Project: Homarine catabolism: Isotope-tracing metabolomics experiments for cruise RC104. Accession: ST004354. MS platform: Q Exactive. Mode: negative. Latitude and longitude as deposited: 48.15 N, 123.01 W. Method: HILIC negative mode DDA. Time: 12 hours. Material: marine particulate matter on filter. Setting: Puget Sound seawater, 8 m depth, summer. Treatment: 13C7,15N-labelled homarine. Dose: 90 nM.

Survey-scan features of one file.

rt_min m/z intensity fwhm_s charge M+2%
21.74 318.886 1.8e4 11 - -
21.74 186.066 1.6e4 12 - -
21.74 136.978 1.4e4 25 - -
21.74 82.048 1.1e4 14 - -
21.76 157.011 2.1e4 11 - -
21.76 264.412 1.7e4 34 - -
21.76 211.067 1.6e4 9 - -
21.76 119.043 1.5e4 21 - -
21.76 203.928 1.4e4 14 - -
21.79 238.948 3.0e4 26 - -
21.79 92.966 1.7e4 28 - -
21.79 187.930 1.6e4 12 - -
21.79 181.072 1.4e4 13 - -
21.79 232.964 1.3e4 22 - -
21.79 274.945 1.3e4 23 - -
21.79 168.960 1.2e4 11 - -
21.81 61.115 2.9e4 14 - -
21.81 131.043 1.9e4 34 - -
21.81 190.061 1.7e4 44 - -
21.81 119.048 1.7e4 28 - -
21.81 167.056 1.6e4 41 - -
21.81 230.954 1.3e4 36 - -
21.81 226.073 1.3e4 14 - -
21.81 293.176 1.3e4 10 - -
21.83 212.927 1.3e4 14 - -
21.85 262.413 2.4e4 13 - -
21.85 218.068 1.6e4 8 - -
21.87 230.104 2.3e4 26 - -
21.87 225.089 2.3e4 12 - -
21.87 143.045 1.9e4 14 - -
21.87 164.057 1.8e4 33 - -
21.87 92.013 1.6e4 14 - -
21.87 253.902 1.4e4 17 - -
21.89 222.914 1.8e4 10 - -
21.89 194.056 1.5e4 13 - -
21.93 110.023 3.9e4 27 - -
21.93 61.036 2.4e4 26 - -
21.93 237.124 1.2e4 10 - -
21.96 229.084 1.7e4 23 - -
21.96 250.963 1.4e4 10 - -
21.98 262.912 2.5e4 28 - -
21.98 250.922 2.2e4 44 - -
21.98 274.909 2.1e4 7 - -
21.98 228.933 1.3e4 12 - -
22.00 156.938 1.8e4 19 - -
22.00 235.121 1.2e4 10 - -
22.02 79.029 2.8e4 6 - -
22.02 153.066 2.1e4 15 - -
22.02 300.924 2.0e4 17 - -
22.02 135.038 2.0e4 19 - -
22.02 181.072 1.9e4 10 - -
22.02 172.070 1.5e4 16 - -
22.02 148.062 1.5e4 21 - -
22.02 124.059 1.4e4 34 - -
22.04 76.003 6.4e4 5 - -
22.04 93.027 2.6e4 8 - -
22.04 157.010 1.7e4 20 - -
22.04 316.901 1.3e4 18 - -
22.06 184.007 2.1e4 97 - -
22.06 257.947 1.5e4 25 - -
22.06 220.916 1.4e4 10 - -
22.08 253.924 1.5e4 9 - -
22.08 160.070 1.3e4 20 - -
22.11 61.002 3.1e4 33 - -
22.11 106.048 1.9e4 45 - -
22.11 232.924 1.4e4 17 - -
22.13 212.237 3.2e4 34 - -
22.13 227.057 1.4e4 9 - -
22.13 220.944 1.4e4 17 - -
22.15 147.019 1.4e4 7 - -
22.15 107.060 1.3e4 6 - -
22.15 216.076 1.1e4 14 - -
22.18 61.013 2.7e4 20 - -
22.18 146.096 2.2e4 14 - -
22.18 274.922 1.6e4 22 - -
22.20 61.010 1.6e4 13 - -
22.20 195.947 1.4e4 22 - -
22.20 200.953 1.2e4 24 - -
22.22 61.000 7.5e4 11 - -
22.22 212.018 4.0e4 18 - -
22.22 261.913 2.3e4 33 - -
22.22 61.009 1.7e4 17 - -
22.22 271.900 1.7e4 32 - -
22.22 119.043 1.5e4 15 - -
22.22 262.413 1.4e4 6 - -
22.22 131.043 1.2e4 16 - -
22.23 61.036 4.4e4 33 - -
22.23 173.977 3.4e4 32 - -
22.23 254.913 1.8e4 32 - -
22.23 211.786 1.7e4 34 - -
22.23 144.019 1.5e4 14 - -
22.23 264.910 1.4e4 13 - -
22.25 61.036 3.0e4 9 - -
22.25 212.123 1.9e4 102 - -
22.25 356.894 1.7e4 35 - -
22.25 96.032 1.6e4 30 - -
22.25 92.974 1.5e4 16 - -
22.25 108.032 1.2e4 15 - -
22.25 199.956 1.2e4 17 - -
22.27 186.078 8.7e4 131 - -
22.27 94.003 7.2e4 14 - -
22.27 198.078 5.5e4 19 - -
22.27 151.061 4.8e4 15 - -
22.27 123.030 3.2e4 12 - -
22.27 200.093 2.7e4 29 - -
22.27 152.082 2.1e4 18 - -
22.27 164.057 2.0e4 11 - -
22.27 146.046 1.9e4 26 - -
22.27 123.038 1.9e4 19 - -
22.27 139.014 1.8e4 12 - -
22.27 178.072 1.8e4 18 - -
22.27 215.082 1.8e4 26 - -
22.27 61.004 1.8e4 44 - -
22.27 121.003 1.6e4 60 - -
22.27 61.020 1.6e4 9 - -
22.27 143.045 1.5e4 24 - -
22.27 241.084 1.4e4 11 - -
22.27 212.361 1.3e4 9 - -
22.27 155.035 1.3e4 14 - -
22.27 123.723 1.2e4 22 - -
22.30 288.958 2.2e4 32 - -
22.30 80.024 2.0e4 61 - -
22.30 244.084 2.0e4 8 - -
22.30 148.062 2.0e4 23 - -
22.30 174.041 2.0e4 8 - -
22.30 243.099 1.8e4 30 - -
22.30 189.041 1.7e4 33 - -
22.30 92.013 1.6e4 32 - -
22.30 100.998 1.3e4 6 - -
22.30 112.998 1.3e4 23 - -
22.30 110.036 1.2e4 15 - -
22.32 210.078 2.6e4 19 - -
22.32 194.056 1.8e4 15 - -
22.32 274.945 1.5e4 11 - -
22.32 149.082 1.3e4 12 - -
22.34 220.916 1.7e4 10 - -
22.37 211.279 4.7e4 16 - -
22.37 136.014 2.4e4 14 - -
22.37 245.913 1.9e4 9 - -
22.37 156.938 1.8e4 17 - -
22.37 157.011 1.6e4 23 - -
22.37 149.071 1.3e4 12 - -
22.37 93.020 1.3e4 10 - -
22.39 121.059 2.1e4 46 - -
22.39 220.083 1.8e4 24 - -
22.39 125.054 1.5e4 9 - -
22.39 229.084 1.5e4 22 - -
22.39 221.067 1.3e4 8 - -
22.41 192.963 1.6e4 15 - -
22.41 218.104 1.4e4 15 - -
22.43 212.017 3.4e4 18 - -
22.43 192.077 2.0e4 73 - -
22.43 158.016 1.4e4 13 - -
22.45 211.912 3.4e4 17 - -
22.45 131.060 1.3e4 13 - -
22.45 314.881 1.3e4 10 - -
22.45 154.025 1.2e4 13 - -
22.47 194.969 1.2e4 10 - -
22.47 114.985 1.2e4 15 - -
22.49 316.901 2.0e4 30 - -
22.49 134.985 1.3e4 14 - -
22.51 256.236 2.0e4 18 - -
22.51 250.963 1.5e4 11 - -
22.51 132.039 1.4e4 54 - -
22.51 119.048 1.4e4 30 - -
22.53 136.978 1.2e4 8 - -
22.56 96.976 4.1e4 364 - -
22.56 61.015 3.7e4 21 - -
22.56 241.923 2.6e4 46 - -
22.56 300.924 1.3e4 11 - -
22.58 123.901 1.4e4 7 - -
22.58 122.966 1.2e4 8 - -
22.60 106.048 1.9e4 13 - -
22.60 211.073 1.4e4 10 - -
22.60 212.361 1.4e4 8 - -
22.60 254.912 1.4e4 10 - -
22.62 200.953 1.6e4 13 - -
22.62 199.170 1.2e4 13 - -
22.65 61.036 3.0e4 12 - -
22.65 356.894 1.5e4 9 - -
22.65 265.909 1.2e4 16 - -
22.65 211.062 1.2e4 9 - -
22.65 123.721 1.1e4 6 - -
22.66 61.998 3.0e4 34 - -
22.66 160.070 1.8e4 10 - -
22.66 232.964 1.5e4 17 - -
22.66 206.068 1.4e4 28 - -
22.66 61.002 1.4e4 49 - -
22.66 115.005 1.2e4 19 - -
22.68 211.279 4.3e4 18 - -
22.68 186.066 2.1e4 15 - -
22.68 171.138 1.5e4 22 - -
22.68 134.054 1.4e4 21 - -
22.75 134.985 2.3e4 45 - -
22.75 220.944 1.8e4 31 - -
22.75 300.924 1.2e4 9 - -
22.77 157.011 1.9e4 25 - -
22.80 139.061 1.7e4 17 - -
22.82 211.066 1.3e4 8 - -
22.84 61.036 3.4e4 13 - -
22.86 228.089 4.8e4 9 - -
22.86 131.043 2.2e4 22 - -
22.86 196.072 1.6e4 15 - -
22.86 234.099 1.6e4 19 - -
22.86 149.082 1.4e4 16 - -
22.86 136.978 1.3e4 6 - -
22.88 61.998 2.8e4 18 - -
22.88 92.974 1.9e4 18 - -
22.88 196.062 1.9e4 41 - -
22.88 194.969 1.6e4 12 - -
22.88 215.093 1.4e4 13 - -
22.88 195.088 1.2e4 16 - -
22.90 195.051 1.4e4 17 - -
22.90 221.943 1.4e4 16 - -
22.92 109.076 2.3e4 33 - -
22.92 61.025 2.1e4 23 - -
22.92 262.912 2.1e4 19 - -
22.92 212.026 1.7e4 11 - -
22.92 319.885 1.3e4 8 - -
22.92 140.034 1.1e4 18 - -
22.94 211.912 3.5e4 34 - -
22.94 212.132 3.2e4 34 - -
22.94 122.054 1.3e4 17 - -
22.97 192.972 7.3e4 497 - -
22.97 152.982 5.8e4 66 - -
22.97 71.013 2.4e4 31 - -
22.97 241.084 2.1e4 36 - -
22.97 61.020 1.7e4 11 - -
22.99 230.104 2.1e4 14 - -
22.99 152.082 1.8e4 32 - -
23.01 208.949 3.9e4 6 - -
23.01 248.965 2.6e4 35 - -
23.01 106.048 2.1e4 10 - -
23.01 106.016 1.7e4 10 - -
23.01 220.944 1.3e4 13 - -
23.03 244.084 2.0e4 25 - -
23.03 192.041 1.8e4 11 - -
23.03 211.073 1.5e4 20 - -
23.03 157.011 1.5e4 6 - -
23.03 120.027 1.4e4 13 - -
23.05 76.997 2.1e4 47 - -
23.05 271.901 1.9e4 18 - -
23.05 174.041 1.5e4 9 - -
23.07 61.017 8.5e4 19 - -
23.07 205.072 6.4e4 30 - -
23.07 208.949 5.1e4 30 - -
23.07 92.966 2.7e4 31 - -
23.07 196.062 2.6e4 10 - -
23.07 146.046 2.4e4 24 - -
23.07 257.947 2.0e4 37 - -
23.07 326.875 1.8e4 11 - -
23.07 93.018 1.6e4 34 - -
23.07 169.061 1.3e4 13 - -
23.09 142.962 3.9e4 36 - -
23.09 243.100 1.9e4 32 - -
23.09 110.036 1.5e4 27 - -
23.09 99.027 1.4e4 6 - -
23.09 215.068 1.3e4 10 - -
23.11 150.958 6.2e4 130 - -
23.11 214.933 2.8e4 25 - -
23.11 261.913 1.9e4 13 - -
23.13 158.071 2.6e4 26 - -
23.13 179.045 1.8e4 14 - -
23.13 61.025 1.8e4 12 - -
23.13 165.066 1.7e4 21 - -
23.13 231.088 1.6e4 13 - -
23.13 187.930 1.6e4 16 - -
23.13 215.057 1.3e4 14 - -
23.16 114.985 2.9e4 42 - -
23.16 240.088 2.4e4 15 - -
23.16 222.914 2.4e4 12 - -
23.16 280.905 2.3e4 10 - -
23.16 227.057 2.1e4 26 - -
23.16 111.038 1.8e4 7 - -
23.16 125.054 1.7e4 18 - -
23.16 138.038 1.4e4 22 - -
23.16 271.095 1.3e4 11 - -
23.18 253.924 2.1e4 8 - -
23.18 207.948 1.2e4 11 - -
23.20 211.279 4.4e4 24 - -
23.22 164.938 4.5e4 77 - -
23.22 174.973 4.1e4 13 - -
23.22 238.948 3.5e4 18 - -
23.22 270.065 2.8e4 54 - -
23.22 116.958 2.3e4 47 - -
23.22 192.088 2.0e4 11 - -
23.22 262.912 1.4e4 5 - -
23.22 148.070 1.3e4 13 - -
23.23 141.965 2.8e4 39 - -
23.23 179.093 1.6e4 8 - -
23.23 158.016 1.5e4 9 - -
23.25 93.000 1.6e4 7 - -
23.29 116.019 3.4e4 61 - -
23.29 112.058 2.1e4 7 - -
23.29 288.957 1.5e4 8 - -
23.31 119.048 1.9e4 16 - -
23.31 264.412 1.6e4 9 - -
23.36 210.078 2.4e4 10 - -
23.36 123.066 1.9e4 55 - -
23.38 138.913 2.7e4 42 - -
23.38 263.911 2.7e4 46 - -
23.38 243.100 2.6e4 19 - -
23.38 219.052 2.6e4 7 - -
23.38 255.100 2.3e4 26 - -
23.38 156.907 2.1e4 11 - -
23.38 139.033 1.7e4 17 - -
23.40 241.923 2.5e4 18 - -
23.42 190.918 2.9e4 63 - -
23.42 215.093 2.1e4 16 - -
23.42 131.045 2.0e4 7 - -
23.42 152.034 1.7e4 9 - -
23.44 222.929 4.3e4 154 - -
23.44 106.048 3.3e4 19 - -
23.44 61.020 2.7e4 15 - -
23.44 124.022 1.6e4 11 - -
23.46 106.016 2.9e4 18 - -
23.46 61.026 2.6e4 22 - -
23.46 171.138 2.1e4 11 - -
23.46 229.073 2.0e4 13 - -
23.46 92.974 1.9e4 9 - -
23.48 212.874 4.5e4 41 - -
23.48 61.998 3.9e4 36 - -
23.48 229.084 2.5e4 9 - -
23.50 63.999 3.1e4 34 - -
23.50 150.049 2.0e4 20 - -
23.52 200.093 3.0e4 30 - -
23.52 161.054 2.8e4 21 - -
23.52 168.960 1.6e4 20 - -
23.53 241.084 2.9e4 21 - -
23.53 136.978 2.6e4 33 - -
23.53 131.060 2.1e4 8 - -
23.55 93.019 3.0e4 24 - -
23.58 227.057 2.1e4 19 - -
23.60 212.094 6.3e4 10 - -
23.60 148.062 3.8e4 28 - -
23.60 226.073 3.8e4 60 - -
23.60 259.095 3.7e4 22 - -
23.60 190.081 3.1e4 25 - -
23.62 211.062 3.0e4 38 - -
23.62 211.083 2.6e4 12 - -
23.62 94.011 2.5e4 17 - -
23.62 119.043 2.1e4 15 - -
23.66 106.048 3.1e4 10 - -
23.66 160.014 1.6e4 13 - -
23.67 181.036 3.4e4 15 - -
23.67 239.078 2.8e4 9 - -
23.67 258.099 2.5e4 25 - -
23.67 94.037 2.3e4 5 - -
23.67 218.056 2.3e4 14 - -
23.69 228.088 6.5e4 30 - -
23.69 155.035 4.1e4 21 - -
23.69 110.036 2.7e4 25 - -
23.69 134.043 2.1e4 21 - -
23.71 106.016 5.6e4 15 - -
23.71 158.046 5.6e4 24 - -
23.71 262.094 3.3e4 21 - -
23.71 143.081 3.3e4 10 - -
23.71 204.077 3.0e4 25 - -
23.71 131.997 2.9e4 10 - -
23.71 106.003 2.8e4 27 - -
23.71 229.084 2.6e4 24 - -
23.71 128.053 2.4e4 18 - -
23.71 129.045 1.9e4 5 - -
23.71 242.068 1.9e4 5 - -
23.73 230.104 3.9e4 27 - -
23.73 131.043 3.2e4 43 - -
23.73 147.038 2.5e4 11 - -
23.73 196.062 2.2e4 30 - -
23.75 161.082 6.5e4 18 - -
23.75 214.073 6.0e4 37 - -
23.75 146.054 4.6e4 64 - -
23.75 212.017 3.3e4 66 - -
23.75 63.999 3.0e4 8 - -
23.75 112.058 3.0e4 12 - -
23.75 106.048 2.9e4 9 - -
23.75 121.998 2.8e4 14 - -
23.75 108.032 2.8e4 16 - -
23.75 142.013 2.7e4 9 - -
23.75 162.041 2.7e4 23 - -
23.75 229.073 2.4e4 19 - -
23.75 179.093 2.2e4 7 - -
23.76 61.016 7.4e4 10 - -
23.76 61.036 7.0e4 31 - -
23.76 131.990 6.1e4 55 - -
23.76 174.973 2.8e4 18 - -
23.79 174.078 5.4e4 24 - -
23.79 64.005 4.9e4 47 - -
23.79 234.099 4.1e4 26 - -
23.79 141.984 3.7e4 8 - -
23.79 142.050 3.4e4 20 - -
23.79 79.016 3.4e4 37 - -
23.79 250.094 2.9e4 23 - -
23.79 204.041 2.8e4 18 - -
23.81 147.055 6.4e4 72 - -
23.81 115.022 3.5e4 10 - -
23.81 183.067 3.3e4 51 - -
23.81 167.065 3.2e4 18 - -
23.81 132.030 3.2e4 39 - -
23.81 106.029 2.4e4 9 - -
23.83 106.016 7.9e4 28 - -
